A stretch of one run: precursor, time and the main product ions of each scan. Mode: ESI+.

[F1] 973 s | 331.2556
# ++++ (over 50%)
88.0751
# +++ (15 to 50%)
57.0671 / 70.0635 / 314.2358
# ++ (4 to 15%)
208.1669 / 252.0303 / 270.2081 / 313.2553

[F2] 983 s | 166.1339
# ++++ (over 50%)
55.0160 / 128.1051
# +++ (15 to 50%)
106.0837 / 147.9257
# ++ (4 to 15%)
55.0566

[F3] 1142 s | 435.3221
# ++++ (over 50%)
435.3270
# +++ (15 to 50%)
356.2645
# ++ (4 to 15%)
68.0470 / 83.0489 / 97.1046 / 99.0406 / 333.2518 / 373.2726 / 418.2937

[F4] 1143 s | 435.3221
# ++++ (over 50%)
435.3254
# +++ (15 to 50%)
373.2764 / 374.2727
# ++ (4 to 15%)
133.0596 / 177.0943 / 269.2339 / 391.3052
# + (up to 4%)
391.3474

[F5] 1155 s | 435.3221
# ++++ (over 50%)
435.3160
# +++ (15 to 50%)
69.0672 / 203.1292 / 228.1721 / 280.1584 / 374.2657
# ++ (4 to 15%)
159.0659 / 400.9703

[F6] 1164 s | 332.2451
# ++++ (over 50%)
88.0768
# +++ (15 to 50%)
70.0603 / 271.1953
# ++ (4 to 15%)
106.0832 / 173.1251 / 180.1732 / 278.2544 / 314.2468

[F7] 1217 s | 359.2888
# ++++ (over 50%)
88.0773
# ++ (4 to 15%)
93.0675 / 104.0762 / 208.2088 / 359.2914

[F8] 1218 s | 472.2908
# ++++ (over 50%)
81.0681 / 101.0223 / 102.0899 / 123.1149 / 216.1190 / 258.1651
# +++ (15 to 50%)
84.0763 / 115.0378 / 145.0475 / 159.0615 / 201.1109
# ++ (4 to 15%)
57.0673 / 99.0382 / 284.1683

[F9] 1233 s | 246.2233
# ++++ (over 50%)
55.0558 / 70.0615 / 85.0947 / 165.1571 / 228.2306
# +++ (15 to 50%)
55.0838 / 69.0735 / 81.0657 / 84.0935 / 123.1092 / 159.1323 / 175.1308 / 181.1792 / 228.1880

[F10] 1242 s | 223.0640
# ++++ (over 50%)
207.0323
# +++ (15 to 50%)
175.9689
# ++ (4 to 15%)
57.0375 / 57.0699 / 190.9956

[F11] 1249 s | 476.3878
# ++++ (over 50%)
476.3863
# ++ (4 to 15%)
98.0569 / 105.0620 / 162.0526 / 208.1660 / 215.1292 / 276.0813 / 354.3200 / 415.3008

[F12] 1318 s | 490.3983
# ++++ (over 50%)
490.3973
# +++ (15 to 50%)
105.0387 / 446.3866
# ++ (4 to 15%)
125.0910 / 384.3191

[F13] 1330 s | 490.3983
# ++++ (over 50%)
490.4000
# +++ (15 to 50%)
201.0666
# ++ (4 to 15%)
116.0723 / 368.3186 / 411.3355 / 487.4910

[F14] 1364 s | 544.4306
# ++++ (over 50%)
106.0824 / 210.1857
# +++ (15 to 50%)
57.0652 / 88.0783 / 121.0944 / 185.0783 / 229.1550
# ++ (4 to 15%)
70.0598 / 196.1653 / 227.2150 / 266.2144 / 301.2434 / 341.2876 / 362.3057

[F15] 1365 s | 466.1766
# ++++ (over 50%)
337.0215
# +++ (15 to 50%)
83.0475 / 227.0385
# ++ (4 to 15%)
173.0917 / 294.2395 / 337.9955 / 393.0873

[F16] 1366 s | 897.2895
# ++++ (over 50%)
337.0237 / 393.0780
# ++ (4 to 15%)
57.0640 / 141.0697 / 239.0416 / 254.9706 / 255.0045 / 257.1276 / 260.9890 / 449.1551

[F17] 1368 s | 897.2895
# ++++ (over 50%)
337.0190 / 393.0897
# +++ (15 to 50%)
83.0521
# ++ (4 to 15%)
57.0693 / 163.0165 / 215.1206 / 227.0434 / 252.8682 / 278.2078 / 394.0912 / 449.1350

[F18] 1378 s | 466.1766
# ++++ (over 50%)
337.0208 / 393.0891
# +++ (15 to 50%)
163.0182 / 175.0161
# ++ (4 to 15%)
55.0572 / 65.0362 / 91.0509 / 105.0733 / 141.0712 / 151.0164 / 227.0410 / 254.9839 / 336.9057 / 462.2672

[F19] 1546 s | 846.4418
# ++++ (over 50%)
119.0851
# +++ (15 to 50%)
135.0796
# ++ (4 to 15%)
69.0320 / 107.0836 / 111.0452 / 129.0506

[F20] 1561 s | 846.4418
# ++++ (over 50%)
119.0843
# +++ (15 to 50%)
133.0620 / 135.0780
# ++ (4 to 15%)
55.0549 / 85.0265 / 91.0484 / 107.0827 / 111.0397 / 129.0558 / 147.0602

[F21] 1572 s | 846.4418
# ++++ (over 50%)
119.0851
# +++ (15 to 50%)
85.0265 / 135.0782
# ++ (4 to 15%)
129.0471 / 133.0694 / 184.1251

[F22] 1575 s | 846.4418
# ++++ (over 50%)
119.0842
# +++ (15 to 50%)
135.0800
# ++ (4 to 15%)
85.0265 / 87.0468 / 107.0773 / 133.0661

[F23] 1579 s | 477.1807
# ++++ (over 50%)
337.0280
# +++ (15 to 50%)
83.0510 / 151.0128 / 185.0047 / 221.0504 / 260.9969 / 393.0834
# ++ (4 to 15%)
57.0673 / 59.0461 / 73.0271 / 163.0153 / 283.1007 / 313.1149 / 338.0256

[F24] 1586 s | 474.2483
# ++++ (over 50%)
119.0848
# +++ (15 to 50%)
91.0575 / 215.1176
# ++ (4 to 15%)
81.0708 / 129.0559 / 133.0666 / 135.0795

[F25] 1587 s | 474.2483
# ++++ (over 50%)
119.0842
# +++ (15 to 50%)
83.0421 / 107.0822 / 135.0766
# ++ (4 to 15%)
93.0318 / 129.0529

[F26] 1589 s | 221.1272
# ++++ (over 50%)
57.0705
# +++ (15 to 50%)
125.0584 / 133.0972 / 137.0634 / 151.1095 / 175.1084 / 179.0991
# ++ (4 to 15%)
73.0448 / 83.0808 / 111.0377 / 151.0704 / 157.0949 / 163.0759 / 165.0457

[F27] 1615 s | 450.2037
# ++++ (over 50%)
119.0855
# ++ (4 to 15%)
57.0313 / 107.0833 / 133.0980 / 165.0337

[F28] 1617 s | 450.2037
# ++++ (over 50%)
119.0855
# +++ (15 to 50%)
91.0591 / 135.0818
# ++ (4 to 15%)
50.0160 / 65.0354 / 107.0825 / 153.0486 / 161.0934

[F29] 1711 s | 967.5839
# ++++ (over 50%)
525.1792 / 581.2430
# +++ (15 to 50%)
57.0690 / 147.1187 / 337.0249 / 393.0857 / 469.1158
# ++ (4 to 15%)
81.0672 / 83.0504 / 133.1023 / 163.0158 / 221.0327 / 239.0445 / 313.2686

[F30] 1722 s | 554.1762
# ++++ (over 50%)
73.0466 / 207.0323 / 266.9994 / 281.0505
# +++ (15 to 50%)
223.0618
# ++ (4 to 15%)
248.9855 / 265.0168 / 341.0116 / 355.0709

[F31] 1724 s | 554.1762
# ++++ (over 50%)
73.0468 / 207.0319 / 267.0009 / 281.0515
# +++ (15 to 50%)
191.0045 / 223.0643 / 265.0227 / 355.0697
# ++ (4 to 15%)
250.9610 / 341.0054

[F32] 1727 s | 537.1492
# ++++ (over 50%)
73.0469 / 207.0342 / 266.9980 / 281.0533
# ++ (4 to 15%)
102.0888 / 149.0412 / 223.0624 / 248.9838 / 250.9724 / 256.2646 / 265.0207 / 355.0687

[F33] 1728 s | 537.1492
# ++++ (over 50%)
73.0475 / 266.9992
# +++ (15 to 50%)
207.0312 / 281.0504
# ++ (4 to 15%)
81.0650 / 97.0996 / 147.0635 / 223.0643 / 250.9680 / 256.2625 / 265.0153 / 355.0715

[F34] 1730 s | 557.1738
# ++++ (over 50%)
73.0470
# +++ (15 to 50%)
74.0458 / 208.0337 / 209.0308 / 224.0606 / 225.0627 / 266.9973 / 267.9978 / 268.9918
# ++ (4 to 15%)
75.0456 / 210.0246 / 282.0529 / 325.9923 / 358.0648

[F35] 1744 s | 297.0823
# ++++ (over 50%)
256.2613
# +++ (15 to 50%)
57.0664 / 88.0734 / 102.0877
# ++ (4 to 15%)
150.0220 / 248.9887 / 265.0221 / 266.2465 / 281.0541

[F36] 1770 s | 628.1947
# ++++ (over 50%)
73.0477 / 207.0322 / 266.9973 / 281.0491
# +++ (15 to 50%)
223.0634 / 341.0169 / 355.0661
# ++ (4 to 15%)
147.0658 / 149.0432 / 191.0033 / 208.0229 / 250.9605 / 265.0261 / 324.9752

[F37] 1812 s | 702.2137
# ++++ (over 50%)
73.0450 / 266.9994 / 281.0519
# +++ (15 to 50%)
207.0319 / 223.0578 / 324.9805 / 341.0196 / 355.0737
# ++ (4 to 15%)
147.0568 / 190.9969 / 192.9779 / 265.0202 / 266.7576 / 277.8771

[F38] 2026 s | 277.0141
# ++++ (over 50%)
235.9901
# +++ (15 to 50%)
194.9608
# ++ (4 to 15%)
193.9630 / 193.9880 / 195.9589 / 207.9230

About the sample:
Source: Vibrio cholerae
MS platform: 6530A Q-TOF LC/MS
Preparation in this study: Cells washed with PBS, extracted with methanol:acetonitrile:ethyl acetate (1:1:1) by sonication, resuspended in water:acetonitrile 80:20. Nano-LC C18 with Q-TOF 6530 in positive mode, data-dependent MS2.
Sample: medium: Lysogeny Broth; strain: O1 El Tor A1552 smooth variant
Dataset: Vibrio cholerae in planktonic and biofilm growth modes exposed to Ag nanoparticles
